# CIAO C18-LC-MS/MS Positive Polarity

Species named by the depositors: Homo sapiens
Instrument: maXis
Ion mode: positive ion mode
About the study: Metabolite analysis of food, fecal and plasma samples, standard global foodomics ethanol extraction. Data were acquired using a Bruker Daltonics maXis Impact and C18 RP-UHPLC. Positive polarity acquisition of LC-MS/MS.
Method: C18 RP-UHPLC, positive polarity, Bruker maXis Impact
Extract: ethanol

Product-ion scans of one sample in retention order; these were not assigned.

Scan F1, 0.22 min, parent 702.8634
| m/z | rel. int. |
|---|---|
| 80.9478 | 34 |
| 90.9755 | 22 |
| 96.9214 | 22 |
| 150.0137 | 19 |
| 191.0395 | 33 |
| 196.8624 | 21 |
| 198.8599 | 25 |
| 200.0399 | 21 |
| 203.0509 | 60 |
| 206.8927 | 62 |
| 208.8893 | 61 |
| 216.9208 | 100 |
| 218.9173 | 28 |
| 254.8204 | 36 |
| 256.8195 | 45 |
| 258.8168 | 29 |
| 264.8505 | 49 |
| 266.8477 | 53 |
| 272.7921 | 20 |
| 382.7664 | 20 |
| 384.7640 | 18 |
| 644.0102 | 63 |

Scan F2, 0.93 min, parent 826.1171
| m/z | rel. int. |
|---|---|
| 146.0581 | 2 |
| 188.0687 | 28 |
| 189.0733 | 6 |
| 205.0968 | 8 |
| 209.0789 | 3 |
| 622.0291 | 100 |
| 623.0328 | 15 |
| 624.0322 | 4 |

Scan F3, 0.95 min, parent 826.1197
| m/z | rel. int. |
|---|---|
| 144.0775 | 2 |
| 188.0696 | 32 |
| 189.0733 | 6 |
| 205.0956 | 11 |
| 206.0993 | 2 |
| 209.0764 | 6 |
| 540.0121 | 3 |
| 622.0291 | 100 |
| 623.0332 | 15 |
| 644.0022 | 3 |

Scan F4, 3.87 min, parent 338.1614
| m/z | rel. int. |
|---|---|
| 111.0465 | 16 |
| 123.0788 | 29 |
| 139.0068 | 19 |
| 139.0724 | 15 |
| 157.0170 | 16 |
| 183.0618 | 23 |
| 195.0897 | 14 |
| 205.0859 | 26 |
| 207.1008 | 15 |
| 209.0777 | 100 |
| 233.0682 | 21 |
| 279.1199 | 18 |
| 291.1202 | 17 |
| 314.1417 | 16 |
| 335.6520 | 22 |
| 336.1514 | 31 |

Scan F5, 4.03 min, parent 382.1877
| m/z | rel. int. |
|---|---|
| 89.0576 | 5 |
| 98.9762 | 5 |
| 99.0424 | 14 |
| 123.0777 | 8 |
| 139.0079 | 6 |
| 151.1119 | 5 |
| 161.0620 | 6 |
| 183.0662 | 7 |
| 189.0436 | 11 |
| 197.0742 | 7 |
| 209.0761 | 11 |
| 233.0635 | 6 |
| 234.0748 | 6 |
| 260.1082 | 5 |
| 261.1373 | 11 |
| 287.1465 | 8 |
| 305.1569 | 9 |
| 307.1324 | 8 |
| 347.1679 | 6 |
| 379.1776 | 7 |
| 379.6784 | 9 |
| 382.1869 | 100 |

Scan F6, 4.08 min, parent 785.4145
| m/z | rel. int. |
|---|---|
| 785.4148 | 100 |

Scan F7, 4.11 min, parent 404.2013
| m/z | rel. int. |
|---|---|
| 89.0579 | 8 |
| 95.0851 | 5 |
| 99.0428 | 14 |
| 109.0647 | 6 |
| 111.0425 | 5 |
| 123.0416 | 6 |
| 123.0813 | 10 |
| 139.0054 | 5 |
| 173.0773 | 5 |
| 189.0455 | 5 |
| 196.1044 | 5 |
| 207.0546 | 5 |
| 255.1143 | 14 |
| 271.1099 | 5 |
| 303.1490 | 5 |
| 347.1679 | 7 |
| 349.1836 | 6 |
| 375.2023 | 5 |
| 404.2018 | 100 |

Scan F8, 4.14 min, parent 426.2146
| m/z | rel. int. |
|---|---|
| 69.0323 | 1 |
| 87.0419 | 3 |
| 89.0579 | 2 |
| 99.0424 | 2 |
| 145.0161 | 1 |
| 189.0399 | 2 |
| 233.0691 | 2 |
| 239.0869 | 2 |
| 261.1266 | 2 |
| 277.0916 | 2 |
| 287.1478 | 1 |
| 303.1417 | 2 |
| 347.1675 | 4 |
| 349.1839 | 4 |
| 375.1992 | 2 |
| 391.1946 | 4 |
| 393.2073 | 2 |
| 419.2198 | 2 |
| 423.2050 | 4 |
| 423.7061 | 7 |
| 424.2074 | 2 |
| 426.2139 | 100 |

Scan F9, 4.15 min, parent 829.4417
| m/z | rel. int. |
|---|---|
| 133.0858 | 1 |
| 403.1925 | 1 |
| 829.4407 | 100 |

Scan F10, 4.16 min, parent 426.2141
| m/z | rel. int. |
|---|---|
| 89.0588 | 5 |
| 97.0622 | 2 |
| 99.0423 | 3 |
| 123.0785 | 2 |
| 133.0855 | 5 |
| 145.0149 | 3 |
| 195.0966 | 2 |
| 207.0532 | 4 |
| 209.0780 | 5 |
| 223.0938 | 3 |
| 237.1083 | 3 |
| 277.0940 | 2 |
| 303.1381 | 3 |
| 331.1745 | 4 |
| 347.1697 | 3 |
| 349.1812 | 4 |
| 375.2029 | 3 |
| 391.1993 | 4 |
| 393.2051 | 2 |
| 423.2079 | 6 |
| 423.7038 | 4 |
| 426.2127 | 100 |

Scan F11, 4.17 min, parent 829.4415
| m/z | rel. int. |
|---|---|
| 89.0573 | 1 |
| 133.0840 | 1 |
| 209.0790 | 1 |
| 211.0937 | 1 |
| 314.9293 | 1 |
| 415.1943 | 1 |
| 419.2030 | 1 |
| 829.4410 | 100 |

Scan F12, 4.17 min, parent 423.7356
| m/z | rel. int. |
|---|---|
| 89.0590 | 79 |
| 90.0633 | 47 |
| 99.0433 | 46 |
| 139.0051 | 65 |
| 153.0909 | 45 |
| 163.0268 | 57 |
| 175.0256 | 43 |
| 179.1056 | 47 |
| 181.0803 | 49 |
| 195.0973 | 72 |
| 205.0869 | 56 |
| 207.0595 | 68 |
| 211.0995 | 43 |
| 233.0713 | 45 |
| 237.1088 | 100 |
| 277.1006 | 46 |
| 336.1827 | 45 |
| 347.1723 | 66 |
| 375.2024 | 90 |
| 391.1920 | 70 |
| 393.2126 | 78 |
| 401.1894 | 77 |

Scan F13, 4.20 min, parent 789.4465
| m/z | rel. int. |
|---|---|
| 123.0421 | 4 |
| 137.0555 | 2 |
| 197.0789 | 4 |
| 209.0795 | 3 |
| 255.1204 | 3 |
| 271.1179 | 3 |
| 305.0348 | 2 |
| 399.1985 | 3 |
| 415.1957 | 5 |
| 473.2296 | 2 |
| 785.4154 | 4 |
| 786.4188 | 6 |
| 789.4443 | 100 |

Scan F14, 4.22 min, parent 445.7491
| m/z | rel. int. |
|---|---|
| 89.0613 | 82 |
| 99.0422 | 72 |
| 111.0450 | 48 |
| 123.0396 | 100 |
| 129.0542 | 42 |
| 133.0857 | 61 |
| 139.0048 | 61 |
| 144.0754 | 55 |
| 163.0259 | 56 |
| 177.1101 | 48 |
| 179.0665 | 68 |
| 181.0829 | 73 |
| 209.0758 | 47 |
| 223.0912 | 65 |
| 237.1046 | 50 |
| 265.1017 | 37 |
| 282.1213 | 53 |
| 305.1552 | 43 |
| 349.1792 | 81 |
| 391.1947 | 63 |
| 393.2086 | 40 |
| 437.2315 | 72 |

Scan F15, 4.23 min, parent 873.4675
| m/z | rel. int. |
|---|---|
| 427.2323 | 2 |
| 487.2199 | 2 |
| 819.4065 | 3 |
| 873.4656 | 100 |

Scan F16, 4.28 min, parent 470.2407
| m/z | rel. int. |
|---|---|
| 89.0596 | 4 |
| 99.0413 | 3 |
| 123.0413 | 5 |
| 133.0867 | 3 |
| 153.0480 | 3 |
| 179.0685 | 3 |
| 181.0834 | 2 |
| 193.0840 | 4 |
| 197.0743 | 3 |
| 209.0781 | 4 |
| 221.1156 | 3 |
| 223.0913 | 2 |
| 235.1288 | 2 |
| 255.1203 | 2 |
| 267.1210 | 5 |
| 309.1335 | 2 |
| 393.2038 | 2 |
| 445.2154 | 2 |
| 467.2298 | 13 |
| 467.7350 | 7 |
| 468.2393 | 3 |
| 470.2398 | 100 |

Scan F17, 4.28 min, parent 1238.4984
| m/z | rel. int. |
|---|---|
| 244.0920 | 15 |
| 373.1341 | 14 |
| 382.1740 | 32 |
| 497.1958 | 29 |
| 611.2454 | 34 |
| 612.2410 | 19 |
| 740.2873 | 100 |
| 741.2851 | 49 |
| 742.2869 | 18 |
| 852.3087 | 21 |
| 853.3055 | 14 |
| 869.3301 | 42 |
| 870.3152 | 22 |
| 909.3279 | 23 |
| 910.3191 | 15 |
| 926.3498 | 37 |
| 927.3365 | 20 |
| 1045.4254 | 15 |
| 1073.4084 | 43 |
| 1074.4128 | 25 |
| 1075.4188 | 17 |
| 1221.4799 | 13 |

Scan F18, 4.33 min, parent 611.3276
| m/z | rel. int. |
|---|---|
| 89.0590 | 4 |
| 133.0843 | 6 |
| 175.0955 | 1 |
| 177.1105 | 3 |
| 199.0943 | 1 |
| 217.1064 | 1 |
| 261.1299 | 2 |
| 287.1463 | 1 |
| 305.1543 | 2 |
| 311.0804 | 1 |
| 323.1400 | 1 |
| 333.0601 | 1 |
| 349.1838 | 2 |
| 393.2081 | 2 |
| 437.2368 | 2 |
| 481.2621 | 2 |
| 586.2970 | 1 |
| 608.3167 | 15 |
| 608.8187 | 11 |
| 609.3206 | 7 |
| 609.8169 | 1 |
| 611.3253 | 100 |

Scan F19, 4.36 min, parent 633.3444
| m/z | rel. int. |
|---|---|
| 87.0445 | 1 |
| 89.0592 | 5 |
| 111.0429 | 1 |
| 133.0846 | 5 |
| 177.1104 | 3 |
| 217.1016 | 1 |
| 243.1212 | 1 |
| 261.1295 | 2 |
| 305.1558 | 2 |
| 323.1448 | 1 |
| 333.0627 | 1 |
| 349.1851 | 2 |
| 393.2073 | 2 |
| 437.2319 | 2 |
| 481.2583 | 1 |
| 525.2872 | 1 |
| 608.3120 | 1 |
| 630.3293 | 18 |
| 630.8310 | 10 |
| 631.3301 | 6 |
| 631.8322 | 2 |
| 633.3371 | 100 |

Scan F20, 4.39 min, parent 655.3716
| m/z | rel. int. |
|---|---|
| 89.0588 | 32 |
| 111.0415 | 7 |
| 133.0844 | 44 |
| 134.0879 | 5 |
| 137.0585 | 8 |
| 155.0685 | 9 |
| 177.1099 | 24 |
| 239.1479 | 5 |
| 287.1469 | 8 |
| 305.1577 | 10 |
| 331.1722 | 5 |
| 349.1842 | 12 |
| 393.2086 | 11 |
| 437.2373 | 15 |
| 463.2593 | 5 |
| 481.2616 | 11 |
| 525.2899 | 8 |
| 630.3338 | 10 |
| 652.3426 | 100 |
| 652.8435 | 47 |
| 653.3449 | 32 |
| 653.8426 | 11 |

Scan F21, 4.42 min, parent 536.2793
| m/z | rel. int. |
|---|---|
| 80.0223 | 4 |
| 99.0408 | 4 |
| 123.0390 | 7 |
| 133.0840 | 10 |
| 137.0581 | 4 |
| 139.0024 | 4 |
| 139.0716 | 4 |
| 181.0826 | 7 |
| 197.0757 | 7 |
| 211.0908 | 4 |
| 237.1129 | 4 |
| 267.1172 | 7 |
| 277.1008 | 5 |
| 279.1250 | 6 |
| 291.1157 | 4 |
| 293.1313 | 4 |
| 295.1158 | 4 |
| 295.1449 | 5 |
| 533.2713 | 5 |
| 533.7766 | 4 |
| 534.2753 | 7 |
| 536.2810 | 100 |

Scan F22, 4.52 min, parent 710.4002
| m/z | rel. int. |
|---|---|
| 87.0418 | 18 |
| 89.0593 | 60 |
| 111.0427 | 12 |
| 133.0842 | 100 |
| 134.0884 | 11 |
| 155.0688 | 20 |
| 177.1105 | 44 |
| 217.1050 | 14 |
| 261.1288 | 13 |
| 283.1735 | 12 |
| 287.1477 | 12 |
| 305.1542 | 28 |
| 349.1823 | 52 |
| 393.2096 | 41 |
| 419.2257 | 14 |
| 437.2354 | 51 |
| 481.2605 | 51 |
| 525.2864 | 39 |
| 526.2917 | 17 |
| 569.3126 | 30 |
| 613.3397 | 11 |
| 707.3744 | 11 |

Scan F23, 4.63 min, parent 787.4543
| m/z | rel. int. |
|---|---|
| 87.0418 | 10 |
| 89.0591 | 50 |
| 111.0416 | 11 |
| 113.0585 | 9 |
| 131.0691 | 10 |
| 133.0845 | 100 |
| 134.0872 | 8 |
| 137.0583 | 10 |
| 175.0945 | 14 |
| 177.1107 | 43 |
| 181.0826 | 6 |
| 199.0930 | 8 |
| 221.1370 | 7 |
| 327.2014 | 8 |
| 415.2546 | 6 |
| 463.2551 | 6 |
| 481.2592 | 10 |
| 525.2863 | 9 |
| 613.3365 | 7 |
| 784.4271 | 15 |
| 784.9272 | 17 |
| 785.4243 | 9 |

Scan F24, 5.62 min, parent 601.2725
| m/z | rel. int. |
|---|---|
| 97.0643 | 18 |
| 123.0404 | 30 |
| 139.0038 | 14 |
| 179.0653 | 14 |
| 195.1025 | 18 |
| 197.0788 | 34 |
| 209.0751 | 28 |
| 223.0952 | 15 |
| 253.1003 | 16 |
| 253.1431 | 13 |
| 255.1184 | 12 |
| 267.1170 | 17 |
| 281.1352 | 17 |
| 283.1149 | 14 |
| 285.1251 | 18 |
| 295.1517 | 19 |
| 299.1379 | 100 |
| 300.1417 | 27 |
| 311.1434 | 22 |
| 329.1560 | 20 |
| 339.1417 | 13 |
| 341.1543 | 22 |

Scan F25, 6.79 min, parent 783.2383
| m/z | rel. int. |
|---|---|
| 104.1054 | 4 |
| 123.0401 | 5 |
| 123.0787 | 3 |
| 137.0558 | 3 |
| 139.0760 | 3 |
| 184.0714 | 22 |
| 193.0800 | 2 |
| 197.0781 | 3 |
| 209.0732 | 2 |
| 237.1093 | 4 |
| 251.1281 | 2 |
| 255.1202 | 3 |
| 267.1194 | 2 |
| 283.1166 | 2 |
| 325.1576 | 2 |
| 425.2115 | 3 |
| 443.2218 | 2 |
| 483.2496 | 3 |
| 520.3425 | 2 |
| 542.3206 | 3 |
| 781.4098 | 2 |
| 783.2386 | 100 |

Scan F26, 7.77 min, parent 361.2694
| m/z | rel. int. |
|---|---|
| 97.0635 | 18 |
| 99.0404 | 6 |
| 107.0842 | 10 |
| 109.0611 | 5 |
| 109.1008 | 7 |
| 111.0777 | 8 |
| 113.0581 | 6 |
| 115.0740 | 7 |
| 121.1002 | 6 |
| 123.0399 | 11 |
| 123.0801 | 12 |
| 135.0776 | 5 |
| 139.0064 | 6 |
| 139.0736 | 15 |
| 159.0377 | 5 |
| 163.1108 | 5 |
| 169.0849 | 5 |
| 277.1424 | 5 |
| 305.1348 | 5 |
| 359.1677 | 5 |
| 359.2475 | 10 |
| 361.2705 | 100 |

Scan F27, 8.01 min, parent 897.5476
| m/z | rel. int. |
|---|---|
| 89.0592 | 5 |
| 97.0630 | 3 |
| 113.0572 | 3 |
| 123.0396 | 5 |
| 123.0793 | 4 |
| 133.0838 | 17 |
| 137.0569 | 6 |
| 169.0867 | 4 |
| 177.1114 | 5 |
| 179.1028 | 4 |
| 181.0806 | 4 |
| 195.0984 | 3 |
| 197.0795 | 4 |
| 211.0924 | 3 |
| 237.1068 | 8 |
| 239.1239 | 3 |
| 253.1022 | 5 |
| 255.1186 | 4 |
| 309.2783 | 45 |
| 310.2829 | 14 |
| 895.0367 | 5 |
| 897.5406 | 100 |

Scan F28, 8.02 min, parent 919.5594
| m/z | rel. int. |
|---|---|
| 89.0590 | 8 |
| 113.0588 | 7 |
| 123.0393 | 12 |
| 123.0784 | 6 |
| 131.0685 | 5 |
| 133.0846 | 18 |
| 137.0566 | 6 |
| 177.1107 | 11 |
| 181.0847 | 7 |
| 197.0763 | 10 |
| 211.0931 | 7 |
| 237.1060 | 5 |
| 253.1070 | 6 |
| 255.1162 | 6 |
| 271.1159 | 5 |
| 309.2781 | 55 |
| 310.2822 | 9 |
| 525.2933 | 5 |
| 916.5427 | 6 |
| 917.0514 | 5 |
| 917.5405 | 7 |
| 919.5532 | 100 |

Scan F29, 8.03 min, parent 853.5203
| m/z | rel. int. |
|---|---|
| 89.0591 | 7 |
| 99.0428 | 6 |
| 113.0573 | 4 |
| 123.0408 | 7 |
| 123.0795 | 5 |
| 133.0849 | 14 |
| 137.0559 | 8 |
| 139.0735 | 4 |
| 177.1108 | 7 |
| 181.0822 | 5 |
| 184.0709 | 7 |
| 197.0771 | 8 |
| 223.0927 | 4 |
| 237.1086 | 6 |
| 309.2792 | 56 |
| 310.2802 | 13 |
| 329.1553 | 4 |
| 459.2208 | 4 |
| 850.5018 | 5 |
| 851.0112 | 5 |
| 851.4295 | 3 |
| 853.5144 | 100 |

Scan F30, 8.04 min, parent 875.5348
| m/z | rel. int. |
|---|---|
| 89.0597 | 10 |
| 123.0414 | 5 |
| 123.0789 | 4 |
| 133.0848 | 14 |
| 137.0555 | 7 |
| 177.1109 | 10 |
| 181.0838 | 4 |
| 184.0714 | 4 |
| 195.0969 | 4 |
| 197.0768 | 4 |
| 209.0759 | 3 |
| 237.1084 | 5 |
| 255.1229 | 3 |
| 269.1340 | 4 |
| 309.2780 | 52 |
| 310.2814 | 10 |
| 471.2200 | 3 |
| 481.2556 | 4 |
| 872.5291 | 5 |
| 873.0247 | 7 |
| 873.4465 | 3 |
| 875.5277 | 100 |

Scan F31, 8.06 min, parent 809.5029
| m/z | rel. int. |
|---|---|
| 89.0593 | 5 |
| 123.0402 | 4 |
| 123.0778 | 3 |
| 124.9982 | 2 |
| 133.0844 | 7 |
| 137.0566 | 3 |
| 177.1098 | 5 |
| 184.0721 | 100 |
| 185.0751 | 7 |
| 195.0987 | 3 |
| 197.0792 | 2 |
| 255.1158 | 2 |
| 309.2775 | 31 |
| 310.2806 | 6 |
| 806.4813 | 3 |
| 806.5676 | 2 |
| 806.9777 | 4 |
| 807.4849 | 2 |

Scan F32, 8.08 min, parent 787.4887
| m/z | rel. int. |
|---|---|
| 89.0590 | 3 |
| 123.0410 | 5 |
| 133.0844 | 6 |
| 137.0574 | 4 |
| 177.1112 | 4 |
| 184.0718 | 100 |
| 185.0758 | 10 |
| 197.0771 | 6 |
| 209.0765 | 3 |
| 237.1072 | 3 |
| 269.1336 | 2 |
| 309.2771 | 33 |
| 310.2822 | 8 |
| 341.1557 | 2 |
| 415.1924 | 2 |
| 784.4715 | 2 |
| 784.9688 | 4 |

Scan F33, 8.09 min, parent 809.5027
| m/z | rel. int. |
|---|---|
| 89.0593 | 3 |
| 123.0420 | 2 |
| 133.0849 | 9 |
| 137.0577 | 3 |
| 177.1109 | 3 |
| 181.0808 | 2 |
| 184.0721 | 100 |
| 185.0755 | 4 |
| 309.2772 | 33 |
| 310.2810 | 7 |
| 806.4760 | 4 |
| 806.5769 | 2 |
| 806.9810 | 3 |

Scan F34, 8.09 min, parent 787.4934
| m/z | rel. int. |
|---|---|
| 89.0593 | 2 |
| 123.0403 | 5 |
| 123.0813 | 2 |
| 133.0847 | 7 |
| 137.0566 | 3 |
| 177.1100 | 2 |
| 179.0651 | 2 |
| 181.0826 | 4 |
| 184.0718 | 100 |
| 185.0756 | 6 |
| 195.0986 | 2 |
| 197.0760 | 3 |
| 209.0772 | 2 |
| 237.1091 | 3 |
| 253.1026 | 2 |
| 255.1206 | 4 |
| 267.1180 | 3 |
| 309.2775 | 32 |
| 310.2784 | 6 |
| 387.1956 | 2 |
| 425.2142 | 2 |
| 784.9661 | 2 |

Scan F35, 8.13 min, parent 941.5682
| m/z | rel. int. |
|---|---|
| 123.0404 | 19 |
| 123.0787 | 14 |
| 133.0836 | 10 |
| 137.0561 | 10 |
| 177.1105 | 10 |
| 181.0815 | 16 |
| 197.0780 | 7 |
| 237.1053 | 9 |
| 253.1113 | 7 |
| 269.1320 | 9 |
| 309.2785 | 61 |
| 310.2823 | 12 |
| 341.1607 | 9 |
| 383.1988 | 7 |
| 403.1978 | 10 |
| 415.1974 | 8 |
| 490.2250 | 7 |
| 509.2338 | 7 |
| 517.2606 | 7 |
| 939.4763 | 7 |
| 939.5685 | 8 |
| 941.5670 | 100 |

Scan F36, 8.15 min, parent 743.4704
| m/z | rel. int. |
|---|---|
| 97.0632 | 8 |
| 123.0395 | 16 |
| 123.0790 | 13 |
| 133.0856 | 21 |
| 137.0565 | 17 |
| 139.0732 | 8 |
| 165.0532 | 9 |
| 177.1105 | 11 |
| 179.1025 | 9 |
| 181.0823 | 15 |
| 184.0723 | 32 |
| 195.0969 | 9 |
| 197.0771 | 15 |
| 209.0796 | 11 |
| 223.0933 | 10 |
| 237.1080 | 13 |
| 255.1183 | 14 |
| 309.2781 | 100 |
| 310.2793 | 20 |
| 341.1560 | 10 |
| 439.2300 | 11 |
| 740.4368 | 8 |

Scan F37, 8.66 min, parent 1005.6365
| m/z | rel. int. |
|---|---|
| 123.0408 | 3 |
| 123.0797 | 2 |
| 137.0559 | 2 |
| 139.0724 | 1 |
| 181.0815 | 2 |
| 183.1006 | 1 |
| 184.0712 | 2 |
| 197.0759 | 3 |
| 209.0778 | 3 |
| 235.1270 | 1 |
| 237.1062 | 2 |
| 239.0892 | 1 |
| 251.1233 | 1 |
| 253.1021 | 1 |
| 309.2831 | 2 |
| 310.2823 | 2 |
| 329.1607 | 2 |
| 459.2131 | 1 |
| 489.2191 | 2 |
| 541.2681 | 1 |
| 1003.5045 | 2 |
| 1005.6352 | 100 |

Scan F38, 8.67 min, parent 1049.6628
| m/z | rel. int. |
|---|---|
| 95.0849 | 3 |
| 123.0389 | 3 |
| 123.0784 | 3 |
| 179.1055 | 3 |
| 181.0822 | 3 |
| 193.0811 | 3 |
| 195.0965 | 4 |
| 197.0772 | 4 |
| 211.0925 | 3 |
| 253.1066 | 4 |
| 255.1216 | 4 |
| 267.1142 | 3 |
| 295.1479 | 3 |
| 309.2784 | 4 |
| 323.1495 | 3 |
| 429.2060 | 3 |
| 527.2505 | 3 |
| 563.2668 | 3 |
| 573.2943 | 3 |
| 622.0342 | 4 |
| 1047.5597 | 3 |
| 1049.6589 | 100 |

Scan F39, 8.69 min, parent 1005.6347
| m/z | rel. int. |
|---|---|
| 111.0794 | 3 |
| 113.0590 | 3 |
| 115.0733 | 4 |
| 123.0402 | 6 |
| 123.0793 | 5 |
| 133.0836 | 4 |
| 137.0568 | 3 |
| 165.0913 | 3 |
| 179.0684 | 5 |
| 181.0829 | 5 |
| 197.0764 | 7 |
| 209.0780 | 3 |
| 211.0909 | 5 |
| 221.1124 | 3 |
| 237.1094 | 6 |
| 309.2770 | 13 |
| 311.1458 | 5 |
| 325.1604 | 3 |
| 513.2330 | 3 |
| 513.2741 | 4 |
| 622.0300 | 3 |
| 1005.6358 | 100 |

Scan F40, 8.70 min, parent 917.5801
| m/z | rel. int. |
|---|---|
| 123.0395 | 2 |
| 137.0554 | 2 |
| 184.0715 | 2 |
| 195.0982 | 2 |
| 197.0788 | 3 |
| 209.0771 | 2 |
| 211.0932 | 1 |
| 223.0936 | 1 |
| 237.1077 | 2 |
| 253.1062 | 1 |
| 255.1181 | 2 |
| 267.1190 | 2 |
| 293.1342 | 1 |
| 310.2857 | 1 |
| 311.1447 | 2 |
| 325.1612 | 1 |
| 403.1932 | 1 |
| 443.2279 | 2 |
| 471.2131 | 1 |
| 485.2344 | 2 |
| 501.2665 | 2 |
| 917.5818 | 100 |

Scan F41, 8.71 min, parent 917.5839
| m/z | rel. int. |
|---|---|
| 111.0795 | 2 |
| 113.0584 | 2 |
| 123.0413 | 3 |
| 123.0791 | 3 |
| 137.0557 | 3 |
| 177.0870 | 2 |
| 181.0809 | 4 |
| 195.0989 | 3 |
| 197.0760 | 2 |
| 209.0778 | 3 |
| 211.0927 | 2 |
| 223.0935 | 2 |
| 251.1246 | 2 |
| 253.1418 | 2 |
| 255.1185 | 5 |
| 269.1315 | 2 |
| 309.2801 | 2 |
| 369.1892 | 2 |
| 453.2121 | 2 |
| 457.2391 | 2 |
| 499.2476 | 2 |
| 917.5828 | 100 |

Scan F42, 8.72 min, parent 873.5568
| m/z | rel. int. |
|---|---|
| 123.0394 | 2 |
| 123.0787 | 4 |
| 137.0563 | 3 |
| 179.0673 | 2 |
| 181.0807 | 2 |
| 184.0733 | 4 |
| 195.0968 | 2 |
| 197.0788 | 3 |
| 209.0772 | 3 |
| 211.0928 | 2 |
| 221.1136 | 2 |
| 223.0915 | 2 |
| 237.1085 | 4 |
| 253.1011 | 3 |
| 267.1135 | 2 |
| 281.1341 | 2 |
| 295.1515 | 3 |
| 311.1431 | 2 |
| 477.2303 | 2 |
| 497.2316 | 2 |
| 871.4604 | 2 |
| 873.5557 | 100 |

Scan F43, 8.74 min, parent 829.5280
| m/z | rel. int. |
|---|---|
| 123.0411 | 4 |
| 123.0793 | 3 |
| 124.9972 | 2 |
| 137.0562 | 3 |
| 146.9796 | 3 |
| 177.0865 | 2 |
| 179.0658 | 2 |
| 184.0716 | 100 |
| 185.0774 | 3 |
| 195.0987 | 2 |
| 197.0770 | 3 |
| 209.0774 | 5 |
| 253.1040 | 2 |
| 255.1165 | 4 |
| 329.1550 | 2 |
| 397.1846 | 2 |
| 415.1935 | 2 |
| 645.4818 | 6 |
| 769.4745 | 3 |
| 829.5316 | 75 |

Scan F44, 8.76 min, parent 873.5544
| m/z | rel. int. |
|---|---|
| 123.0410 | 16 |
| 123.0789 | 9 |
| 137.0560 | 9 |
| 179.1025 | 6 |
| 181.0815 | 12 |
| 184.0720 | 18 |
| 195.0946 | 8 |
| 197.0743 | 6 |
| 207.0969 | 6 |
| 209.0776 | 13 |
| 211.0929 | 7 |
| 237.1072 | 6 |
| 255.1230 | 7 |
| 267.1215 | 6 |
| 283.1122 | 6 |
| 295.1501 | 6 |
| 309.2792 | 29 |
| 310.2850 | 7 |
| 367.1736 | 6 |
| 443.2226 | 6 |
| 455.2236 | 6 |
| 873.5574 | 100 |

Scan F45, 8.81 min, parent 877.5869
| m/z | rel. int. |
|---|---|
| 97.0648 | 4 |
| 123.0391 | 6 |
| 137.0553 | 6 |
| 181.0804 | 6 |
| 184.0726 | 18 |
| 195.0967 | 6 |
| 197.0779 | 11 |
| 209.0768 | 5 |
| 251.1225 | 4 |
| 267.1177 | 5 |
| 283.1121 | 4 |
| 311.1443 | 5 |
| 325.1616 | 5 |
| 403.1937 | 5 |
| 443.2245 | 4 |
| 457.2406 | 4 |
| 471.2214 | 4 |
| 501.2430 | 4 |
| 873.5480 | 5 |
| 874.5598 | 15 |
| 875.5595 | 9 |
| 877.5865 | 100 |

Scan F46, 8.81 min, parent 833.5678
| m/z | rel. int. |
|---|---|
| 123.0406 | 3 |
| 123.0785 | 2 |
| 181.0809 | 2 |
| 184.0721 | 100 |
| 185.0756 | 4 |
| 255.1202 | 3 |
| 830.5389 | 4 |
| 831.5370 | 3 |
| 833.5622 | 48 |

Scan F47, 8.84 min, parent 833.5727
| m/z | rel. int. |
|---|---|
| 184.0719 | 100 |
| 185.0752 | 7 |
| 830.5340 | 4 |
| 833.5645 | 15 |

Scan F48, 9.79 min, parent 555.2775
| m/z | rel. int. |
|---|---|
| 123.0400 | 90 |
| 123.0796 | 38 |
| 177.0888 | 49 |
| 179.1037 | 43 |
| 181.0812 | 100 |
| 193.0823 | 52 |
| 195.0975 | 70 |
| 197.0759 | 47 |
| 209.0774 | 78 |
| 223.0953 | 47 |
| 237.1089 | 50 |
| 251.1224 | 31 |
| 255.1190 | 41 |
| 265.1067 | 33 |
| 267.1188 | 34 |
| 277.1431 | 29 |
| 295.1137 | 55 |
| 295.1508 | 44 |
| 309.1658 | 30 |
| 311.1441 | 39 |
| 313.1590 | 40 |
| 329.1544 | 45 |

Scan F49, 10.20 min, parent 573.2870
| m/z | rel. int. |
|---|---|
| 97.0652 | 30 |
| 123.0411 | 94 |
| 123.0789 | 65 |
| 137.0563 | 61 |
| 139.0727 | 31 |
| 181.0823 | 78 |
| 183.0616 | 39 |
| 193.0816 | 37 |
| 195.0982 | 67 |
| 197.0771 | 55 |
| 209.0774 | 34 |
| 223.0910 | 31 |
| 237.1098 | 64 |
| 255.1189 | 57 |
| 269.1342 | 41 |
| 283.1136 | 33 |
| 295.1511 | 48 |
| 311.1424 | 38 |
| 313.1629 | 29 |
| 329.1559 | 87 |
| 571.4684 | 100 |
| 573.2841 | 30 |

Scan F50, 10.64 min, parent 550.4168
| m/z | rel. int. |
|---|---|
| 95.0850 | 50 |
| 97.0636 | 51 |
| 107.0840 | 40 |
| 109.1006 | 100 |
| 119.0837 | 63 |
| 121.0997 | 84 |
| 123.0394 | 56 |
| 123.0786 | 76 |
| 123.1160 | 56 |
| 131.0837 | 66 |
| 133.1011 | 73 |
| 137.0947 | 57 |
| 145.0993 | 86 |
| 157.0997 | 90 |
| 159.1165 | 73 |
| 171.1155 | 52 |
| 173.1306 | 84 |
| 181.0819 | 49 |
| 185.1291 | 43 |
| 197.0772 | 55 |
| 197.1285 | 51 |
| 199.1463 | 50 |

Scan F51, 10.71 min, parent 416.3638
| m/z | rel. int. |
|---|---|
| 97.0640 | 7 |
| 111.0427 | 3 |
| 111.0794 | 4 |
| 113.0592 | 4 |
| 122.0712 | 8 |
| 123.0393 | 5 |
| 123.0782 | 9 |
| 124.0866 | 3 |
| 135.0810 | 6 |
| 137.0567 | 5 |
| 150.0663 | 42 |
| 151.0737 | 100 |
| 152.0796 | 12 |
| 163.0742 | 6 |
| 173.0946 | 3 |
| 177.0885 | 9 |
| 191.1046 | 27 |
| 192.1108 | 6 |
| 205.1213 | 3 |
| 209.0772 | 5 |
| 255.1197 | 5 |
| 416.3636 | 31 |

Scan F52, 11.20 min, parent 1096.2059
| m/z | rel. int. |
|---|---|
| 89.0578 | 2 |
| 95.0495 | 1 |
| 133.0854 | 5 |
| 177.1089 | 1 |
| 221.1412 | 1 |
| 283.2587 | 3 |
| 309.2777 | 47 |
| 310.2813 | 11 |
| 311.2899 | 2 |
| 349.1958 | 1 |
| 353.3051 | 1 |
| 481.2625 | 1 |
| 525.2908 | 2 |
| 569.4070 | 1 |
| 613.3369 | 3 |
| 622.0237 | 8 |
| 657.4487 | 1 |
| 701.4747 | 1 |
| 1017.1577 | 1 |
| 1093.6903 | 3 |
| 1096.2047 | 100 |

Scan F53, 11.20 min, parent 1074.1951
| m/z | rel. int. |
|---|---|
| 89.0590 | 1 |
| 133.0847 | 5 |
| 177.1121 | 3 |
| 269.1353 | 1 |
| 283.2641 | 3 |
| 309.2781 | 46 |
| 310.2810 | 14 |
| 311.2808 | 2 |
| 349.1792 | 1 |
| 353.3000 | 2 |
| 525.2835 | 1 |
| 569.4191 | 1 |
| 613.3511 | 1 |
| 613.4346 | 1 |
| 614.4280 | 1 |
| 622.0316 | 4 |
| 657.4581 | 1 |
| 995.6509 | 1 |
| 1071.1868 | 1 |
| 1071.7257 | 3 |
| 1072.2067 | 2 |
| 1074.1918 | 100 |

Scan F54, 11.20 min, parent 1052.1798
| m/z | rel. int. |
|---|---|
| 89.0592 | 1 |
| 113.0574 | 2 |
| 123.0800 | 2 |
| 133.0841 | 6 |
| 177.1105 | 2 |
| 211.0926 | 1 |
| 215.0201 | 1 |
| 253.1105 | 1 |
| 265.2435 | 1 |
| 269.1411 | 1 |
| 283.2624 | 4 |
| 309.2784 | 42 |
| 310.2831 | 9 |
| 311.2827 | 1 |
| 353.3060 | 1 |
| 393.2074 | 1 |
| 613.4390 | 1 |
| 622.0261 | 6 |
| 623.0309 | 1 |
| 623.0540 | 1 |
| 1049.7024 | 1 |
| 1052.1771 | 100 |

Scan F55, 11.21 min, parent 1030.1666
| m/z | rel. int. |
|---|---|
| 89.0589 | 2 |
| 123.0797 | 1 |
| 133.0856 | 5 |
| 153.0897 | 1 |
| 177.0904 | 1 |
| 177.1101 | 2 |
| 181.0835 | 1 |
| 255.1215 | 1 |
| 283.2638 | 4 |
| 309.2779 | 47 |
| 310.2816 | 14 |
| 311.2862 | 2 |
| 335.2947 | 1 |
| 525.2873 | 2 |
| 569.3205 | 1 |
| 569.4047 | 1 |
| 613.3305 | 2 |
| 622.0256 | 2 |
| 1026.6566 | 2 |
| 1027.1821 | 1 |
| 1027.6783 | 2 |
| 1030.1643 | 100 |

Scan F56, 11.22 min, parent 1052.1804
| m/z | rel. int. |
|---|---|
| 89.0586 | 3 |
| 113.0598 | 1 |
| 133.0844 | 5 |
| 177.1136 | 1 |
| 181.0834 | 1 |
| 195.0988 | 1 |
| 283.2626 | 2 |
| 309.2780 | 51 |
| 310.2814 | 13 |
| 311.2808 | 2 |
| 437.2372 | 1 |
| 481.2683 | 1 |
| 525.2936 | 1 |
| 569.3129 | 1 |
| 613.3453 | 1 |
| 622.0299 | 5 |
| 745.5115 | 1 |
| 1049.6993 | 2 |
| 1050.2026 | 2 |
| 1050.6628 | 1 |
| 1052.1792 | 100 |

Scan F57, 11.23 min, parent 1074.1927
| m/z | rel. int. |
|---|---|
| 89.0601 | 2 |
| 123.0828 | 1 |
| 133.0837 | 3 |
| 177.1118 | 2 |
| 181.0833 | 1 |
| 265.2538 | 1 |
| 283.2638 | 2 |
| 284.2663 | 1 |
| 309.2777 | 52 |
| 310.2823 | 13 |
| 311.2829 | 1 |
| 331.1754 | 1 |
| 353.3035 | 3 |
| 569.3091 | 2 |
| 613.3418 | 2 |
| 613.4327 | 1 |
| 622.0307 | 3 |
| 995.1472 | 1 |
| 1071.7177 | 2 |
| 1074.1930 | 100 |

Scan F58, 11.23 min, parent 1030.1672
| m/z | rel. int. |
|---|---|
| 89.0590 | 2 |
| 121.1004 | 1 |
| 123.0787 | 1 |
| 133.0849 | 4 |
| 177.1115 | 2 |
| 181.0816 | 1 |
| 265.2520 | 1 |
| 283.2626 | 2 |
| 305.1533 | 1 |
| 309.2781 | 47 |
| 310.2798 | 10 |
| 311.2856 | 2 |
| 353.3044 | 1 |
| 437.2352 | 1 |
| 481.2647 | 1 |
| 525.2827 | 1 |
| 613.3346 | 1 |
| 622.0299 | 2 |
| 833.5638 | 1 |
| 1027.6793 | 1 |
| 1030.1654 | 100 |

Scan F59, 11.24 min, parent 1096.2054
| m/z | rel. int. |
|---|---|
| 89.0588 | 2 |
| 133.0860 | 5 |
| 177.1090 | 2 |
| 265.2519 | 1 |
| 309.2765 | 43 |
| 310.2800 | 10 |
| 311.2876 | 2 |
| 353.3055 | 1 |
| 437.2366 | 1 |
| 525.2868 | 1 |
| 525.3736 | 1 |
| 569.3082 | 2 |
| 569.4009 | 1 |
| 613.3419 | 2 |
| 622.0308 | 4 |
| 658.4574 | 1 |
| 745.5082 | 1 |
| 833.5497 | 1 |
| 1008.1432 | 1 |
| 1093.2174 | 1 |
| 1093.7241 | 1 |
| 1096.2054 | 100 |

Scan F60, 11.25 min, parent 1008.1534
| m/z | rel. int. |
|---|---|
| 89.0577 | 2 |
| 99.0420 | 1 |
| 113.0564 | 1 |
| 121.0992 | 1 |
| 123.0777 | 1 |
| 133.0853 | 4 |
| 157.0836 | 1 |
| 177.1109 | 2 |
| 197.0790 | 1 |
| 243.1213 | 1 |
| 265.2524 | 2 |
| 283.2620 | 2 |
| 309.2780 | 43 |
| 310.2809 | 10 |
| 353.3061 | 1 |
| 525.2810 | 1 |
| 535.2727 | 1 |
| 569.3179 | 1 |
| 613.3372 | 1 |
| 622.0309 | 5 |
| 1005.6720 | 2 |
| 1008.1528 | 100 |

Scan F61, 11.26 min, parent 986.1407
| m/z | rel. int. |
|---|---|
| 89.0583 | 1 |
| 99.0440 | 1 |
| 123.0394 | 1 |
| 123.0797 | 3 |
| 131.0673 | 1 |
| 133.0856 | 4 |
| 137.0571 | 2 |
| 151.1095 | 1 |
| 177.1078 | 2 |
| 181.0817 | 1 |
| 195.1007 | 1 |
| 253.1017 | 1 |
| 283.2593 | 3 |
| 305.1571 | 1 |
| 309.2774 | 51 |
| 310.2815 | 12 |
| 311.2847 | 1 |
| 481.2625 | 1 |
| 622.0326 | 2 |
| 983.1435 | 2 |
| 983.6572 | 1 |
| 986.1381 | 100 |

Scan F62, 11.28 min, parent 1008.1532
| m/z | rel. int. |
|---|---|
| 89.0583 | 2 |
| 123.0795 | 1 |
| 133.0843 | 3 |
| 137.0575 | 1 |
| 177.1116 | 1 |
| 283.2583 | 1 |
| 309.2782 | 44 |
| 310.2809 | 11 |
| 311.2843 | 1 |
| 437.2339 | 1 |
| 481.2587 | 1 |
| 525.2814 | 1 |
| 569.3190 | 1 |
| 613.3386 | 1 |
| 622.0341 | 3 |
| 657.3666 | 1 |
| 1005.1788 | 1 |
| 1008.1518 | 100 |

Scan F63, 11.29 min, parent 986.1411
| m/z | rel. int. |
|---|---|
| 89.0580 | 1 |
| 123.0796 | 1 |
| 133.0845 | 3 |
| 177.1097 | 1 |
| 255.1179 | 1 |
| 265.2539 | 1 |
| 283.2620 | 2 |
| 287.1438 | 1 |
| 309.2781 | 41 |
| 310.2820 | 11 |
| 311.2861 | 1 |
| 331.1730 | 1 |
| 481.2656 | 1 |
| 525.2930 | 1 |
| 569.3101 | 1 |
| 569.3966 | 1 |
| 613.3401 | 1 |
| 622.0286 | 1 |
| 983.1563 | 1 |
| 983.6652 | 1 |
| 984.1412 | 1 |
| 986.1389 | 100 |
